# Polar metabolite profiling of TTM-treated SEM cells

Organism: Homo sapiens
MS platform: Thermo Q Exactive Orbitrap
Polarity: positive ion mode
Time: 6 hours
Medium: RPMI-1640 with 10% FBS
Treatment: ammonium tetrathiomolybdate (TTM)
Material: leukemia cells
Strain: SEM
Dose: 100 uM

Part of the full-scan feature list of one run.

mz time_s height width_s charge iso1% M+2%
286.093 395 1.8e6 10 1 11 -
318.130 395 1.2e6 9 - - -
258.098 395 1.1e6 12 - - -
154.050 396 2.9e7 9 1 8 -
260.077 396 1.5e7 9 1 11 1
204.087 396 5.0e6 12 1 8 -
149.071 396 4.7e6 9 - - -
126.055 396 3.4e6 9 1 6 -
243.098 396 2.3e6 16 1 11 -
143.046 396 1.3e6 9 - - -
136.040 396 1.2e6 8 - - -
216.087 396 1.2e6 27 - - -
125.035 396 1.1e6 13 - - -
156.066 397 1.8e6 20 1 10 -
168.030 398 3.6e6 12 1 10 -
231.098 398 3.1e6 23 1 11 -
185.056 398 2.8e6 10 1 10 -
122.024 398 1.6e6 10 - - -
139.051 401 1.3e7 18 1 7 -
191.103 402 2.1e6 51 1 8 -
121.040 402 1.0e6 17 - - -
157.061 403 2.2e7 18 1 7 -
183.077 404 4.1e6 17 1 8 -
231.109 404 3.0e6 17 1 10 -
292.114 404 2.7e6 16 1 13 -
161.093 404 1.5e6 27 - - -
218.114 404 1.2e6 15 - - -
132.066 408 6.6e6 22 - - -
150.077 408 6.0e6 23 - - -
215.103 408 2.2e6 17 1 10 -
140.035 408 1.9e6 12 1 8 -
124.087 408 1.1e6 225 - - -
118.087 411 8.9e6 66 - - -
124.100 411 4.6e6 13 - - -
77.091 411 1.2e6 13 - - -
72.081 411 1.1e6 20 - - -
129.066 412 4.8e6 29 - - -
222.098 413 2.1e7 21 1 9 1
246.098 413 2.8e6 35 1 10 -
244.080 413 2.2e6 16 1 9 -
